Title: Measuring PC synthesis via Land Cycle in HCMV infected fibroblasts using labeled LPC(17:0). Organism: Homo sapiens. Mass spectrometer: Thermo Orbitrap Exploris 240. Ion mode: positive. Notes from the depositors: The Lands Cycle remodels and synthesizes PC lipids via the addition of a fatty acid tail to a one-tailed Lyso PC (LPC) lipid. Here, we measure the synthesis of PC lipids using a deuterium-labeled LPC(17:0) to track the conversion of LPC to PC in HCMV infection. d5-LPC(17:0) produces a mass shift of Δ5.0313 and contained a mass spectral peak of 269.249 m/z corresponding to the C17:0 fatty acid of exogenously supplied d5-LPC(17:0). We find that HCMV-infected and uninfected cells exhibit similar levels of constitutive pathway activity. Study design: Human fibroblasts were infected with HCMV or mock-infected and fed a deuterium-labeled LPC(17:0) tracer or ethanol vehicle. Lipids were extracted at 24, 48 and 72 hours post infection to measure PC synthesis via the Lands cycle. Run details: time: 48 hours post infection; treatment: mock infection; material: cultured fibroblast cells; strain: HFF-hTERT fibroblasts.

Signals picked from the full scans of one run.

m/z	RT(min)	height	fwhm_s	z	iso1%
767.7956	9.66	6.9e4	4	-	-
872.7094	9.67	1.2e5	20	-	-
914.7793	9.67	4.9e4	15	1	69
930.7742	9.69	5.2e4	21	1	76
692.6912	9.70	5.7e4	3	-	-
678.6755	9.73	2.6e5	4	1	42
660.6651	9.73	2.5e5	4	1	43
700.6572	9.73	1.2e5	5	1	55
779.7956	9.73	7.1e4	4	-	-
920.3098	9.77	1.6e5	3	1	90
898.7248	9.78	1.3e5	17	1	69
768.7068	9.82	6.0e5	6	1	52
719.5581	9.82	1.7e5	6	1	52
725.6391	9.82	1.3e5	5	1	28
780.7069	9.82	1.2e5	6	1	42
628.6025	9.82	1.1e5	4	1	34
482.4283	9.82	9.9e4	6	-	-
771.5714	9.82	9.0e4	5	-	-
509.4563	9.84	4.5e5	5	1	32
740.6758	9.84	4.5e5	6	1	52
1055.2964	9.84	4.2e5	4	1	83
1054.2958	9.84	3.7e5	4	-	-
537.4876	9.84	2.8e5	5	1	37
675.5893	9.84	1.2e5	5	1	63
754.7275	9.84	1.0e5	4	1	64
670.6339	9.84	8.7e4	5	1	56
681.6023	9.84	6.4e4	3	-	-
635.5969	9.85	1.9e5	4	-	-
724.7174	9.86	5.4e4	4	-	-
680.6910	9.88	9.6e4	4	1	47
856.7138	9.88	6.6e4	23	-	-
685.4143	9.90	5.9e4	4	-	-
760.6440	9.92	4.9e4	5	-	-
616.6023	9.95	6.2e4	5	-	-
748.5267	9.96	7.9e4	7	1	48
724.6444	9.97	8.2e4	9	-	-
886.7247	9.99	4.9e4	22	1	67
724.5271	10.01	1.6e5	6	1	44
1002.7486	10.03	1.0e5	5	1	52
884.7531	10.04	6.9e4	4	-	-
679.6018	10.06	6.7e4	4	1	47
687.6759	10.06	5.7e4	4	-	-
1028.7642	10.08	7.1e4	7	1	80
728.6669	10.10	1.8e5	7	1	23
750.5425	10.10	1.1e5	6	1	43
766.7064	10.10	8.9e4	7	1	65
537.4877	10.10	8.6e4	7	-	-
994.3287	10.10	6.9e4	3	1	96
687.5684	10.10	6.1e4	6	1	57
731.6156	10.11	3.5e5	5	1	49
796.7382	10.11	1.4e5	6	1	57
383.3309	10.11	9.5e4	5	-	-
632.5376	10.12	7.5e4	3	-	-
1128.3148	10.14	4.4e5	4	1	101
604.6025	10.14	8.4e4	5	-	-
1431.0065	10.15	5.5e4	7	1	81
762.5424	10.17	6.9e4	6	1	75
630.6181	10.18	4.0e5	5	1	46
1423.9615	10.21	6.4e4	9	1	120
738.5427	10.22	1.0e5	7	1	46
1016.7641	10.22	6.6e4	4	1	59
1419.0056	10.25	1.1e5	11	1	89
632.6338	10.27	5.8e4	3	-	-
537.4877	10.29	1.4e5	5	1	34
747.5894	10.29	9.5e4	4	-	-
565.5188	10.29	7.0e4	7	1	34
912.7638	10.29	5.7e4	28	1	86
703.6205	10.29	5.0e4	4	-	-
796.7381	10.30	3.5e5	6	1	51
768.7068	10.30	2.4e5	6	1	52
702.5431	10.30	1.1e5	7	1	43
1445.0220	10.30	9.3e4	12	1	89
808.7378	10.30	8.3e4	4	1	48
663.6282	10.30	7.1e4	3	-	-
980.7642	10.30	6.3e4	7	1	58
753.6695	10.30	6.3e4	3	-	-
1449.9774	10.33	4.9e4	7	1	102
1437.9769	10.38	8.9e4	11	1	101
618.6180	10.38	6.4e4	4	1	36
1433.0213	10.41	1.5e5	10	1	81
752.5578	10.41	9.5e4	7	1	50
479.5187	10.41	6.9e4	3	-	-
644.6338	10.41	6.3e4	7	-	-
990.2823	10.41	5.7e4	3	2	85
1030.7799	10.43	5.0e4	7	1	77
1202.3335	10.44	3.6e5	4	1	113
1471.0368	10.45	6.3e4	9	1	81
822.7536	10.45	4.9e4	8	-	-
738.6603	10.47	5.7e4	7	1	44
655.5657	10.48	1.1e5	4	1	38
1460.0406	10.48	7.6e4	12	-	-
812.6543	10.49	1.6e5	5	1	71
896.7476	10.49	1.1e5	4	1	65
795.6278	10.49	5.5e4	4	-	-
716.5587	10.49	5.4e4	8	-	-
1459.0367	10.52	6.9e4	12	-	-
914.7792	10.55	5.7e4	19	-	-
890.7794	10.55	5.0e4	24	-	-
1451.9923	10.56	9.0e4	12	1	116
681.5811	10.56	8.5e4	6	1	70
764.6757	10.56	7.7e4	8	1	45
1473.9746	10.56	5.1e4	11	-	-
1447.0372	10.59	1.6e5	11	1	89
759.6465	10.60	1.4e5	6	1	63
632.6337	10.60	1.4e5	4	1	40
665.5245	10.60	9.7e4	4	1	46
838.7846	10.62	4.1e5	5	-	-
660.5689	10.62	2.5e5	4	1	46
744.6627	10.62	1.1e5	4	1	37
1473.0522	10.66	7.5e4	11	-	-
836.7689	10.66	5.9e4	14	1	62
752.6754	10.70	7.2e4	9	1	46
1474.0562	10.70	5.6e4	10	-	-
1276.3532	10.73	3.0e5	5	1	127
1461.0526	10.74	1.1e5	11	1	86
759.6465	10.75	2.7e5	5	1	58
824.7692	10.75	1.8e5	7	1	62
796.7380	10.75	1.1e5	5	1	69
1466.0086	10.77	8.5e4	7	1	81
617.4661	10.77	5.4e4	23	-	-
740.6757	10.80	1.7e5	8	1	50
778.6910	10.80	8.2e4	11	1	55
916.7948	10.84	5.6e4	18	1	65
766.6910	10.89	1.9e5	7	1	45
892.7374	10.91	3.3e5	5	1	59
976.8318	10.91	1.6e5	5	1	70
850.7846	10.91	1.2e5	7	1	80
897.6929	10.92	8.5e4	4	1	46
1475.0679	10.95	6.4e4	9	1	101
1350.3720	11.00	3.1e5	4	1	117
792.7066	11.02	1.9e5	9	1	56
876.8002	11.03	1.9e5	9	1	48
797.6619	11.03	5.6e4	8	1	49
864.8003	11.11	1.6e5	9	1	60
868.7375	11.11	9.8e4	16	1	68
953.8347	11.11	5.3e4	11	-	-
918.8107	11.11	5.1e4	12	1	65
785.6620	11.12	6.9e4	7	1	70
780.7067	11.14	2.0e5	7	1	62
818.7223	11.14	1.2e5	16	-	-
921.7638	11.18	9.7e4	5	-	-
819.7259	11.18	8.4e4	12	-	-
899.7084	11.19	5.4e5	6	1	72
964.8316	11.19	2.4e5	6	1	71
915.6824	11.19	1.5e5	5	1	63
787.6779	11.19	1.1e5	6	1	76
950.8157	11.19	7.2e4	7	-	-
782.7224	11.21	6.3e5	6	1	44
866.8161	11.21	3.4e5	5	1	62
936.7999	11.21	1.8e5	6	1	58
824.7692	11.22	7.4e4	6	1	49
848.7687	11.22	5.0e4	15	-	-
914.8155	11.22	4.9e4	12	-	-
806.7224	11.23	2.8e5	8	1	50
907.7270	11.23	1.8e5	4	1	83
811.6777	11.23	8.1e4	7	1	69
936.7789	11.23	6.3e4	4	1	76
830.7217	11.23	5.4e4	12	1	70
885.6716	11.25	5.6e5	4	1	69
863.6897	11.25	4.2e5	4	1	73
950.7951	11.25	3.4e5	4	1	69
768.7066	11.25	2.8e5	5	-	-
922.7639	11.25	2.6e5	5	1	69
852.8001	11.25	2.2e5	6	1	55
769.7099	11.25	2.2e5	3	1	17
890.8158	11.25	1.9e5	10	1	58
901.6459	11.25	8.9e4	4	1	69
773.6620	11.25	6.9e4	7	-	-
563.4137	11.25	5.3e4	45	-	-
429.2400	11.26	6.0e4	72	-	-
874.7847	11.26	5.3e4	25	-	-
1424.3906	11.28	2.3e5	5	1	139
369.3515	11.29	7.7e4	6	-	-
720.6646	11.30	7.3e4	5	-	-
836.7690	11.33	6.6e4	7	-	-
794.7223	11.34	6.3e5	7	1	56
878.8158	11.34	4.6e5	7	1	54
799.6776	11.36	1.8e5	6	1	53
875.7083	11.40	3.7e5	5	1	58
844.7376	11.40	1.6e5	19	1	50
832.7379	11.41	2.0e5	16	1	52
940.8323	11.41	1.8e5	4	1	61
912.8005	11.41	1.2e5	5	1	54
891.6824	11.41	7.8e4	7	1	77
837.6931	11.41	6.0e4	12	-	-
825.6931	11.45	2.6e5	9	1	57
910.7841	11.45	6.4e4	9	1	61
841.6668	11.45	4.9e4	9	1	62
917.6978	11.47	5.5e5	7	1	60
866.8159	11.47	2.4e5	7	1	69
862.7844	11.47	8.2e4	11	1	64
969.7115	11.47	7.8e4	6	-	-
784.7292	11.47	7.6e4	7	-	-
599.5032	11.47	6.9e4	6	-	-
986.7020	11.47	6.3e4	7	-	-
825.7699	11.47	6.3e4	10	-	-
968.7684	11.47	5.5e4	4	-	-
882.7533	11.47	5.1e4	16	-	-
904.8313	11.48	6.4e5	9	1	65
938.8154	11.48	6.2e5	6	1	79
923.7794	11.48	3.5e5	5	1	54
952.8313	11.48	2.5e5	9	1	61
787.6778	11.48	1.1e5	5	1	58
399.3662	11.48	6.1e4	58	-	-
702.3995	11.49	6.9e4	22	-	-
574.3161	11.49	5.4e4	90	-	-
490.3162	11.49	5.1e4	53	-	-
924.8362	11.51	1.5e5	7	1	51
709.5317	11.51	7.5e4	4	-	-
730.6488	11.51	7.1e4	5	-	-
688.6021	11.52	4.9e5	4	1	60
772.6957	11.52	4.6e5	5	1	65
693.5574	11.52	4.0e5	4	1	44
916.8315	11.52	1.7e5	21	1	60
758.6801	11.52	9.7e4	4	1	61
1025.9571	11.52	7.3e4	7	1	47
447.3468	11.52	4.9e4	9	-	-
1498.4093	11.54	2.0e5	4	1	146
851.7861	11.54	6.9e4	11	-	-
302.3052	11.54	5.5e4	66	-	-
930.8468	11.55	5.9e5	10	-	-
851.7086	11.55	2.3e5	11	-	-
813.7693	11.55	7.2e4	3	1	49
850.7847	11.55	6.4e4	8	-	-
867.6823	11.55	6.2e4	11	-	-
808.7379	11.56	6.5e5	7	1	56
892.8314	11.56	4.4e5	7	1	69
813.6941	11.56	1.5e5	7	1	74
1004.8625	11.56	9.9e4	8	1	73
888.8007	11.56	8.1e4	12	-	-
700.2516	11.58	5.4e4	96	-	-
920.7686	11.59	1.6e5	8	1	63
852.7119	11.59	1.5e5	11	1	34
724.5272	11.59	6.0e4	9	-	-
470.3686	11.59	5.4e4	39	-	-
369.3515	11.60	5.8e5	5	1	28
643.5421	11.60	4.3e5	5	1	52
931.8501	11.60	3.9e5	10	1	34
722.6804	11.60	3.0e5	4	1	61
669.5577	11.60	2.5e5	6	1	56
858.7531	11.60	1.8e5	15	1	50
638.5868	11.60	1.1e5	5	1	51
889.8032	11.60	5.4e4	20	-	-
734.6805	11.60	5.1e4	4	-	-
664.6024	11.62	2.8e5	5	1	51
748.6956	11.62	2.2e5	5	1	52
970.7843	11.62	7.9e4	5	1	85
685.5313	11.62	6.0e4	3	-	-
863.7085	11.62	5.3e4	16	1	59
381.2975	11.65	6.5e4	58	-	-
894.8473	11.66	1.5e5	6	1	63
626.2327	11.66	5.3e4	8	-	-
839.7085	11.67	3.0e5	8	1	58
921.8578	11.67	5.1e4	5	-	-
489.4153	11.67	5.1e4	61	-	-
945.7116	11.67	4.9e4	7	-	-
880.8313	11.69	6.3e5	5	1	60
801.6931	11.69	2.0e5	5	1	67
866.8160	11.69	1.3e5	5	-	-
569.3665	11.69	8.4e4	74	-	-
923.8778	11.69	6.9e4	7	-	-
855.6824	11.69	6.2e4	7	-	-
484.2751	11.69	5.9e4	68	-	-
503.1073	11.69	4.9e4	7	-	-
914.8156	11.70	4.9e5	8	1	59
893.6979	11.70	3.6e5	8	1	65
928.8310	11.70	2.0e5	11	1	65
839.7851	11.70	1.5e5	7	1	54
838.7843	11.70	1.4e5	7	-	-
876.7999	11.70	1.3e5	12	-	-
908.7685	11.70	1.1e5	9	1	72
946.7845	11.70	9.6e4	9	1	61
900.8360	11.70	7.7e4	7	1	88
924.8810	11.70	6.5e4	7	-	-
992.8621	11.70	6.5e4	8	1	80
575.5030	11.70	5.9e4	7	-	-
750.5424	11.70	5.6e4	6	-	-
698.6802	11.71	1.3e5	4	-	-
225.1961	11.71	6.5e4	58	-	-
335.2791	11.71	6.4e4	22	-	-
543.4295	11.71	5.7e4	15	-	-
587.4557	11.71	5.3e4	76	-	-
741.6285	11.73	3.1e5	4	1	67
770.6797	11.73	3.0e5	4	1	43
796.6958	11.73	2.2e5	5	1	64
697.5911	11.73	1.9e5	4	1	50
787.5601	11.73	8.6e4	3	-	-
1109.8504	11.73	7.5e4	4	-	-
769.6731	11.73	7.5e4	60	-	-
725.3653	11.73	7.3e4	26	-	-
488.3369	11.73	7.0e4	35	-	-
912.8000	11.73	6.9e4	7	-	-
399.3379	11.73	6.7e4	12	-	-
665.3082	11.73	5.4e4	38	-	-
517.2195	11.73	5.2e4	15	-	-
884.7686	11.74	1.8e5	11	1	54
728.6334	11.74	1.3e5	3	-	-
642.3423	11.74	7.3e4	80	-	-
835.2375	11.74	5.1e4	8	-	-
962.7020	11.76	5.5e4	7	-	-
843.6823	11.77	1.4e5	5	1	49
964.7373	11.77	1.2e5	14	-	-
827.7845	11.77	1.1e5	6	1	80
881.6981	11.77	7.8e4	8	-	-
447.1560	11.77	6.9e4	33	-	-
282.2790	11.77	5.9e4	55	-	-
973.8038	11.77	5.8e4	15	-	-
1018.8790	11.77	5.2e4	7	1	89
827.7088	11.78	6.5e5	6	1	66
919.7135	11.78	4.9e5	7	1	66
892.8314	11.78	3.7e5	6	1	77
925.7950	11.78	3.3e5	5	1	90
864.8000	11.78	2.8e5	5	-	-
865.8019	11.78	2.6e5	6	1	56
934.7840	11.78	1.0e5	7	1	59
878.8159	11.78	1.0e5	4	-	-
971.7277	11.78	9.3e4	7	-	-
1048.8317	11.78	6.6e4	10	1	75
599.5032	11.78	6.0e4	13	-	-
529.4139	11.78	5.7e4	23	-	-
881.7572	11.78	5.3e4	8	-	-
865.7239	11.80	3.1e5	9	1	58
1574.4281	11.80	3.0e5	4	1	98
1572.4281	11.80	1.8e5	3	1	99
1027.9728	11.80	1.4e5	7	1	91
1035.8345	11.80	5.7e4	3	-	-
420.3189	11.80	5.1e4	15	-	-
926.8519	11.81	3.4e5	7	1	73
661.5316	11.81	3.1e5	5	1	37
710.6803	11.81	2.4e5	6	1	50
682.6490	11.81	2.1e5	4	1	36
1263.1716	11.81	2.0e5	3	-	-
834.2373	11.81	1.1e5	40	-	-
965.7414	11.81	9.9e4	12	1	52
948.8339	11.81	8.3e4	5	1	58
1013.9574	11.81	5.3e4	4	-	-
412.1885	11.81	5.3e4	25	-	-
493.2583	11.81	5.1e4	47	-	-
1268.1267	11.82	3.4e5	4	1	78
911.7877	11.82	1.5e5	9	-	-
1318.1436	11.82	7.6e4	3	-	-
738.5426	11.82	7.3e4	5	-	-
546.3596	11.82	6.8e4	76	-	-
286.3014	11.84	7.7e4	146	-	-
711.5469	11.85	2.4e5	5	-	-
732.6648	11.85	2.3e5	5	1	43
760.6957	11.85	2.2e5	5	1	74
854.8035	11.85	1.8e5	8	-	-
890.8155	11.87	5.0e5	7	1	56
937.8937	11.87	1.8e5	7	1	64
902.8159	11.87	1.3e5	13	-	-
964.8315	11.87	9.0e4	7	-	-
420.3448	11.87	6.0e4	15	-	-
927.7396	11.88	2.1e5	6	1	54
992.8623	11.88	9.6e4	6	-	-
943.7135	11.88	7.2e4	3	-	-
617.4661	11.88	5.2e4	32	-	-
1006.8783	11.89	3.9e5	7	1	67
858.7551	11.89	8.1e4	8	-	-
225.1961	11.89	6.4e4	11	-	-
675.5077	11.89	5.4e4	16	-	-
488.3005	11.89	5.2e4	12	-	-
443.1847	11.89	5.1e4	12	-	-
690.4989	11.89	4.9e4	10	-	-
894.8469	11.91	4.7e5	5	1	69
869.6981	11.91	2.8e5	8	1	62
853.8002	11.91	2.8e5	8	-	-
815.7095	11.91	2.0e5	5	1	62
852.7995	11.91	1.0e5	2	-	-
772.6957	11.91	7.7e4	7	-	-
855.8070	11.91	6.2e4	5	-	-
762.2159	11.91	5.4e4	13	-	-
786.7113	11.92	3.3e5	4	1	63
737.5626	11.92	3.2e5	5	1	57
692.6336	11.92	3.1e5	4	-	-
697.5890	11.92	3.1e5	4	1	61
774.5998	11.92	3.0e5	3	-	-
758.6799	11.92	3.0e5	4	1	59
776.7265	11.92	2.8e5	5	1	49
779.6312	11.92	2.3e5	4	-	-
786.5998	11.92	1.3e5	3	-	-
743.6443	11.92	1.3e5	3	1	50
891.7396	11.92	1.2e5	17	-	-
746.5687	11.92	1.1e5	9	-	-
761.5876	11.92	9.7e4	17	-	-
490.3162	11.92	6.6e4	20	-	-
402.2082	11.92	5.0e4	15	-	-
886.7843	11.93	5.2e5	17	1	60
762.7113	11.93	1.4e5	4	1	56
678.6175	11.93	9.8e4	4	-	-
663.6111	11.93	5.9e4	78	-	-
972.8001	11.93	5.2e4	16	-	-
417.1438	11.93	5.2e4	11	-	-
687.5470	11.95	3.9e5	5	1	54
736.6959	11.95	2.7e5	6	1	51
1321.1612	11.95	1.2e5	4	-	-
683.5733	11.95	9.5e4	4	-	-
1315.2029	11.95	5.4e4	3	-	-
708.6646	11.96	2.4e5	5	1	56
748.6957	11.96	8.6e4	5	1	67
